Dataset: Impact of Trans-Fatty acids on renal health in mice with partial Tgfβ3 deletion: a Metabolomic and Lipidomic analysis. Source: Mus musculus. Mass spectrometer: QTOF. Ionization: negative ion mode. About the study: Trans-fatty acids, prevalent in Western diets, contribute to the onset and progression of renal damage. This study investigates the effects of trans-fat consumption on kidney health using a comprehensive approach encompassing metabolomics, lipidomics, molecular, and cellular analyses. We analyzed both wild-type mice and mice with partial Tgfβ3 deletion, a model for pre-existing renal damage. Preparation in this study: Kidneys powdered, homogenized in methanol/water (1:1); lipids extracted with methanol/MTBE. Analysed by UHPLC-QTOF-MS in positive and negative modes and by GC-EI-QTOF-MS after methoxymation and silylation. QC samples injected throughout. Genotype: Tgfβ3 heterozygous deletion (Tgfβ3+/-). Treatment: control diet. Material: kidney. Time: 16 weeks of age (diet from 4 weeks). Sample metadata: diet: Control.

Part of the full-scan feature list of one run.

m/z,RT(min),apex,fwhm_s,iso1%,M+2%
394.976,22.95,3.8e3,100,-,-
744.953,22.98,3.0e4,731,-,-
278.987,23.02,4.1e3,173,-,-
681.960,23.07,3.9e3,595,-,-
156.997,23.08,7.4e3,112,-,-
98.955,23.10,5.6e3,259,-,-
180.973,24.30,4.5e3,10,-,-
101.942,25.18,1.4e4,799,-,-
320.886,25.53,3.8e3,596,-,-
119.036,25.62,7.9e3,1054,-,-
125.873,25.98,8.1e3,466,-,-
127.870,26.07,5.7e3,471,-,-
249.978,26.40,3.8e3,776,-,-
180.974,26.83,5.1e3,14,-,-
91.913,26.92,6.3e3,506,-,-
226.966,26.95,4.5e3,701,-,-
180.974,27.02,5.6e3,7,-,-
838.939,27.03,3.8e3,471,-,-
180.974,27.43,5.9e3,51,-,-
180.974,28.30,6.2e3,20,-,-
180.974,28.63,6.8e3,12,-,-
288.936,28.68,4.3e3,641,-,-
304.913,28.75,6.9e3,678,-,-
221.947,30.27,9.9e3,765,10,-
888.936,30.30,3.6e3,389,-,-
383.982,30.42,6.3e3,304,-,-
373.953,30.88,3.9e3,279,-,-
145.932,30.93,1.2e4,797,-,-
132.868,31.03,3.6e3,367,-,-
134.865,31.43,4.2e3,357,-,-
136.984,31.58,4.5e3,251,-,-
180.974,31.87,8.0e3,255,-,-
235.927,31.98,9.5e3,786,-,-
316.948,32.18,9.9e3,48,-,-
967.002,32.25,1.8e4,1231,19,3
384.935,32.25,6.5e3,47,-,-
656.884,32.27,4.1e3,32,-,-
248.961,32.28,1.1e4,53,-,-
588.897,32.28,5.6e3,40,-,-
520.910,32.30,6.1e3,39,15,-
805.984,32.35,4.1e3,1102,-,-
452.922,32.37,5.3e3,42,12,-
966.001,32.45,9.8e4,1209,-,-
162.893,32.45,5.3e3,127,-,-
394.891,32.62,5.6e3,48,11,-
326.903,32.62,4.2e3,37,-,-
101.950,32.65,6.4e3,11,-,-
121.029,32.68,2.4e4,8,8,-
197.061,32.68,8.6e3,7,-,-
92.027,32.68,7.5e3,8,-,-
151.040,32.68,4.7e3,8,-,-
290.091,32.70,4.7e3,8,-,-
213.056,32.72,2.6e4,7,17,24
304.914,32.72,2.4e4,5,6,-
288.936,32.72,1.1e4,5,29,22
409.108,32.72,1.0e4,8,28,-
93.035,32.72,8.9e3,8,-,-
320.886,32.72,8.0e3,7,-,-
134.865,32.72,4.3e3,16,-,-
160.977,32.72,3.7e3,26,-,-
132.868,32.72,3.7e3,13,-,-
319.889,32.72,3.7e3,7,-,-
174.956,32.73,7.4e4,12,4,-
130.966,32.73,4.0e4,9,3,-
242.943,32.73,1.0e4,34,-,-
317.082,32.73,6.4e3,8,27,-
310.931,32.73,4.7e3,750,-,-
164.928,32.73,3.9e3,12,-,-
136.984,32.73,3.7e3,12,-,-
347.093,32.75,1.4e4,8,20,-
378.918,32.75,4.8e3,632,-,-
289.087,32.77,2.6e4,8,-,-
485.140,32.77,5.4e3,9,39,-
96.961,32.78,6.0e3,15,-,-
99.926,32.82,6.5e3,17,-,-
112.986,32.92,2.8e4,41,-,-
316.948,32.92,9.0e3,35,10,-
384.935,32.92,6.2e3,31,-,-
392.976,32.92,5.0e3,71,-,-
442.973,32.92,4.9e3,49,-,-
248.961,32.93,1.1e4,36,-,-
588.897,32.93,5.5e3,28,15,-
492.970,32.93,4.0e3,57,-,-
520.909,32.95,5.0e3,30,15,-
452.922,32.98,4.8e3,29,-,-
656.883,33.00,3.8e3,29,22,-
102.934,33.12,8.4e3,41,-,-
1033.990,33.15,3.4e5,777,18,-
1035.991,33.37,9.3e3,761,-,-
102.975,33.38,4.2e3,120,-,-
146.938,33.42,2.4e4,38,6,-
190.929,33.42,1.9e4,39,6,-
102.949,33.43,2.7e4,35,4,-
58.959,33.43,7.5e3,19,-,-
158.979,33.45,2.0e4,11,-,-
322.887,33.45,4.1e3,9,-,-
174.956,33.47,9.9e4,8,4,-
288.936,33.47,1.7e4,7,22,21
320.886,33.47,1.6e4,8,-,-
114.989,33.47,1.5e4,10,14,16
134.865,33.47,6.6e3,10,-,-
132.868,33.47,6.3e3,9,-,-
319.890,33.47,5.4e3,7,-,-
88.970,33.47,4.3e3,63,-,-
110.982,33.47,3.8e3,7,-,-
130.966,33.48,5.5e4,8,3,-
304.914,33.48,4.1e4,7,-,-
136.910,33.48,5.9e3,11,-,-
434.871,33.48,5.8e3,6,-,-
159.981,33.48,4.7e3,18,-,-
132.960,33.48,4.1e3,776,-,-
92.920,33.50,6.1e3,20,-,-
321.902,33.50,4.7e3,7,-,-
180.900,33.50,3.6e3,11,-,-
844.946,33.52,4.0e4,28,16,-
794.950,33.52,3.9e4,36,16,-
894.943,33.52,3.3e4,27,19,-
944.939,33.52,2.3e4,34,18,-
126.881,33.52,1.1e4,14,-,-
191.947,33.52,1.1e4,7,-,-
128.878,33.52,7.9e3,14,-,-
164.928,33.52,6.4e3,8,-,-
955.969,33.52,4.7e3,60,33,35
135.903,33.52,4.5e3,21,-,-
120.938,33.52,4.4e3,9,-,-
731.957,33.52,4.2e3,29,-,-
307.856,33.52,3.7e3,8,-,-
780.951,33.53,2.3e4,20,15,-
830.947,33.53,1.6e4,16,18,-
880.944,33.53,1.1e4,16,18,-
938.932,33.53,4.0e3,16,-,-
217.862,33.53,3.7e3,8,-,-
235.859,33.55,4.2e3,10,28,-
328.984,33.57,6.7e3,6,-,-
228.991,33.57,5.7e3,6,-,-
233.861,33.57,5.4e3,10,-,-
194.989,33.57,4.8e3,12,-,-
890.951,33.57,4.5e3,8,-,-
378.981,33.57,4.5e3,6,-,-
172.992,33.57,4.5e3,7,-,-
722.952,33.57,3.9e3,7,-,-
840.955,33.57,3.8e3,8,-,-
330.980,33.58,1.7e5,7,6,-
380.977,33.58,1.6e5,8,7,-
280.984,33.58,1.5e5,7,6,-
430.974,33.58,1.5e5,8,8,-
230.986,33.58,1.2e5,8,5,-
160.842,33.58,9.5e4,6,2,87
130.993,33.58,8.6e4,11,3,-
180.990,33.58,6.6e4,11,4,-
197.808,33.58,4.4e4,5,-,-
195.811,33.58,3.6e4,5,-,-
164.836,33.58,2.6e4,7,-,-
199.805,33.58,2.2e4,5,-,-
265.148,33.58,2.0e4,19,16,5
168.989,33.58,8.4e3,22,-,-
98.956,33.58,8.3e3,13,-,-
110.977,33.58,8.2e3,8,-,-
141.868,33.58,8.1e3,10,-,-
278.987,33.58,8.0e3,7,-,-
181.838,33.58,7.3e3,5,-,-
179.841,33.58,7.0e3,5,-,-
444.973,33.58,6.9e3,7,-,-
273.828,33.58,5.9e3,5,-,-
144.872,33.58,5.3e3,7,-,-
275.824,33.58,5.2e3,5,-,-
158.847,33.58,5.2e3,6,-,-
143.865,33.58,5.1e3,10,-,-
355.830,33.58,4.6e3,4,-,-
238.859,33.58,4.3e3,8,-,-
201.802,33.58,4.2e3,4,-,-
405.828,33.58,4.2e3,4,-,-
357.828,33.58,4.2e3,4,-,-
394.976,33.58,3.6e3,8,-,-
480.971,33.60,1.2e5,13,9,1
125.873,33.60,9.9e4,11,-,-
530.968,33.60,9.9e4,14,10,-
580.964,33.60,7.2e4,16,12,-
127.870,33.60,6.4e4,11,-,-
694.957,33.60,4.8e4,17,14,-
644.960,33.60,4.1e4,17,14,-
594.963,33.60,3.1e4,16,13,-
544.966,33.60,2.2e4,14,12,-
156.997,33.60,1.6e4,7,8,-
494.969,33.60,1.4e4,9,10,-
289.906,33.60,1.4e4,6,18,78
129.868,33.60,1.0e4,12,-,-
363.925,33.60,9.3e3,7,24,72
309.175,33.60,8.3e3,14,24,-
215.887,33.60,7.4e3,6,-,-
200.863,33.60,6.6e3,6,-,-
123.878,33.60,5.9e3,11,-,-
217.884,33.60,5.7e3,6,-,-
297.153,33.60,5.1e3,20,26,-
353.202,33.60,4.9e3,16,21,-
600.969,33.60,4.8e3,16,-,-
202.860,33.60,4.7e3,6,-,-
216.894,33.60,4.5e3,6,-,-
218.986,33.60,4.3e3,24,-,-
650.966,33.60,4.2e3,30,-,-
